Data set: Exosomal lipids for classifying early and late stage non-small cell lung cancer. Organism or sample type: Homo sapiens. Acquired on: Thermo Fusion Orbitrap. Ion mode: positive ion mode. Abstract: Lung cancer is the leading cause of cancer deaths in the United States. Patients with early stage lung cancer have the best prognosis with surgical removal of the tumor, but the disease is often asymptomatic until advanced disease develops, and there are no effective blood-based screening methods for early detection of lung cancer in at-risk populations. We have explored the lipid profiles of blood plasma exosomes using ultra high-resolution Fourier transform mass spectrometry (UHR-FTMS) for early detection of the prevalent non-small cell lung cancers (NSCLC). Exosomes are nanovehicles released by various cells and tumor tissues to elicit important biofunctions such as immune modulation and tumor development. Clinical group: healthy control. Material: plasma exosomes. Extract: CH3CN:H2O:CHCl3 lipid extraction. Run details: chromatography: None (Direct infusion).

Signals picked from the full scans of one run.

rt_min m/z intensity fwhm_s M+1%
4.46 752.749 5.2e4 48 -
4.46 1215.535 4.9e4 59 -
4.46 1587.745 4.2e4 32 -
4.46 643.622 3.6e4 140 -
4.46 871.715 3.6e4 318 -
4.46 808.585 3.2e4 119 -
4.46 474.291 3.0e4 48 -
4.55 400.379 5.7e5 264 -
4.55 664.457 5.5e5 97 -
4.55 372.347 4.8e5 264 22
4.55 898.786 3.8e5 32 -
4.55 217.105 3.0e5 27 -
4.55 302.269 2.8e5 22 -
4.55 261.131 2.6e5 27 -
4.55 304.285 1.8e5 32 -
4.55 682.671 1.7e5 38 47
4.55 724.718 1.3e5 38 -
4.55 696.687 1.3e5 199 51
4.55 304.212 1.3e5 135 -
4.55 640.624 1.1e5 48 38
4.55 330.300 1.0e5 59 -
4.55 904.833 8.7e4 38 -
4.55 626.608 8.7e4 43 -
4.55 272.258 8.0e4 167 -
4.55 655.643 6.9e4 70 -
4.55 336.326 6.8e4 43 -
4.55 388.342 6.6e4 43 -
4.55 414.358 6.6e4 27 -
4.55 852.802 6.2e4 81 84
4.55 416.228 6.0e4 27 -
4.55 711.706 5.6e4 32 -
4.55 796.739 5.3e4 32 -
4.55 823.758 5.3e4 119 -
4.55 338.238 5.1e4 162 -
4.55 474.270 4.5e4 162 -
4.55 485.359 4.5e4 119 -
4.55 683.490 3.9e4 124 -
4.55 923.746 3.8e4 48 -
4.55 433.331 3.5e4 156 -
4.55 430.265 3.3e4 38 -
4.55 442.290 3.3e4 43 -
4.55 714.426 3.2e4 97 -
4.55 854.584 3.2e4 54 -
4.55 315.309 3.2e4 97 -
4.55 734.570 3.1e4 97 -
4.55 290.296 2.9e4 135 -
4.55 273.189 2.9e4 48 -
4.55 428.410 2.8e4 59 -
4.64 902.808 7.9e4 43 -
4.64 738.734 7.9e4 183 60
4.64 1215.582 7.0e4 54 -
4.64 1215.567 6.9e4 54 -
4.64 788.615 3.8e4 75 -
4.64 640.603 3.5e4 81 -
4.64 611.580 3.3e4 312 -
4.64 503.377 3.3e4 129 -
4.64 835.758 2.9e4 43 -
4.64 551.632 2.9e4 70 -
4.73 413.266 4.3e4 119 -
4.73 298.186 3.7e4 97 -
4.73 284.295 2.6e4 43 -
4.82 1215.610 6.4e4 48 -
4.91 1215.637 5.8e4 43 -
5.00 253.180 3.5e5 32 -
5.00 237.185 1.9e5 32 -
5.00 270.206 1.6e5 38 -
5.00 259.167 1.4e5 38 -
5.00 291.157 6.9e4 32 -
5.00 239.163 6.3e4 32 -
5.18 197.154 3.3e4 22 -
5.18 234.134 3.3e4 70 -
5.27 410.472 5.5e4 248 -
5.27 579.518 3.5e4 32 -
5.27 340.357 3.1e4 119 -
5.27 631.564 2.6e4 70 -
5.36 696.607 8.8e4 361 -
5.36 896.719 8.5e4 118 -
5.36 851.710 3.8e4 27 -
5.36 711.548 3.7e4 312 -
5.36 156.138 3.5e4 81 -
5.36 812.616 3.5e4 65 -
5.36 235.133 2.9e4 32 -
5.36 162.099 2.4e4 43 -
5.45 688.551 7.9e4 372 -
5.45 151.112 4.4e4 81 -
5.45 918.703 3.3e4 32 -
5.54 788.615 2.7e4 32 -
5.63 268.191 3.4e4 97 -
5.63 278.211 2.9e4 75 -
5.72 808.585 3.8e4 43 -
5.72 356.069 3.5e4 70 -
5.81 1215.621 6.3e4 22 -
5.81 870.703 3.5e4 65 -
5.90 257.179 8.1e4 269 -
5.99 570.458 3.8e4 248 -
5.99 353.209 2.9e4 38 -
6.08 226.951 3.1e5 22 -
6.08 386.238 5.0e4 172 -
6.08 430.265 4.8e4 54 -
6.08 645.579 3.6e4 86 -
6.08 854.583 3.3e4 59 -
6.17 301.205 1.3e5 264 -
6.26 904.832 6.9e4 113 -
6.26 299.314 3.9e4 59 -
6.26 469.329 3.5e4 81 -
6.35 881.756 8.8e4 129 -
6.35 737.546 7.8e4 113 -
6.44 579.518 3.7e4 43 -
6.52 288.290 2.5e6 215 15
6.52 235.169 1.4e6 162 -
6.52 239.149 1.3e6 269 -
6.52 300.202 1.1e6 269 -
6.52 195.123 9.6e5 253 7
6.52 244.263 9.5e5 221 15
6.52 256.175 9.4e5 318 -
6.52 316.321 6.2e5 253 17
6.52 286.274 6.2e5 253 18
6.52 344.228 5.7e5 183 18
6.52 253.180 4.6e5 27 13
6.52 207.174 4.0e5 38 -
6.52 283.175 3.8e5 264 13
6.52 251.164 3.6e5 43 -
6.52 272.295 3.2e5 221 23
6.52 269.175 3.2e5 43 -
6.52 226.951 2.8e5 22 -
6.52 259.167 2.8e5 22 -
6.52 209.154 2.4e5 43 -
6.52 275.162 2.2e5 43 -
6.52 327.201 2.2e5 167 -
6.52 223.169 2.0e5 43 -
6.52 520.333 1.9e5 172 22
6.52 331.224 1.9e5 75 -
6.52 237.185 1.8e5 38 -
6.52 270.206 1.7e5 38 -
6.52 225.148 1.6e5 43 -
6.52 271.282 1.6e5 97 -
6.52 286.201 1.6e5 43 -
6.52 217.084 1.5e5 151 -
6.52 270.315 1.5e5 113 -
6.52 277.180 1.4e5 113 -
6.52 268.263 1.3e5 189 -
6.52 303.193 1.1e5 113 -
6.52 328.248 1.1e5 81 -
6.52 291.157 1.1e5 38 -
6.52 286.310 1.0e5 172 -
6.52 201.089 9.0e4 81 -
6.52 193.159 8.8e4 75 -
6.52 181.122 8.5e4 65 -
6.52 362.926 8.4e4 102 -
6.52 341.232 8.0e4 43 -
6.52 223.096 7.8e4 108 -
6.52 214.253 7.4e4 70 -
6.52 261.131 6.9e4 48 -
6.52 236.177 6.8e4 65 -
6.52 359.256 6.6e4 97 -
6.52 200.126 6.0e4 22 -
6.52 560.328 5.8e4 199 -
6.52 307.152 5.8e4 54 -
6.52 332.316 5.7e4 172 -
6.52 428.249 5.3e4 162 -
6.52 414.321 5.0e4 54 -
6.52 185.117 4.9e4 129 -
6.52 360.150 4.9e4 194 -
6.52 257.175 4.6e4 48 -
6.52 270.170 4.4e4 59 -
6.52 384.311 4.3e4 22 -
6.52 342.264 4.2e4 43 -
6.52 342.212 4.0e4 189 -
6.52 760.219 3.7e4 97 -
6.61 388.254 5.2e5 167 17
6.61 258.279 2.7e5 189 18
6.61 228.269 2.5e5 167 -
6.61 214.123 1.4e5 59 -
6.61 564.359 1.2e5 189 -
6.61 212.149 9.3e4 113 -
6.61 309.206 8.9e4 86 -
6.61 247.169 7.9e4 81 -
6.61 283.154 7.0e4 70 -
6.61 210.121 6.7e4 92 -
6.61 256.300 6.6e4 162 -
6.61 473.399 6.1e4 118 -
6.61 608.385 6.1e4 183 -
6.61 604.354 5.2e4 70 -
6.61 343.211 5.1e4 124 -
6.61 193.086 4.9e4 70 -
6.61 564.499 4.7e4 215 -
6.61 325.237 4.6e4 65 -
6.61 852.801 4.4e4 54 -
6.61 346.295 4.1e4 43 -
6.61 314.233 3.7e4 38 -
6.61 356.070 3.5e4 32 -
6.70 219.174 3.0e6 92 -
6.70 432.280 3.7e5 205 -
6.70 529.462 2.6e5 167 41
6.70 291.136 2.0e5 86 21
6.70 265.180 1.9e5 59 -
6.70 191.107 1.8e5 65 -
6.70 173.449 1.6e5 38 -
6.70 694.496 1.5e5 86 45
6.70 736.543 1.3e5 113 -
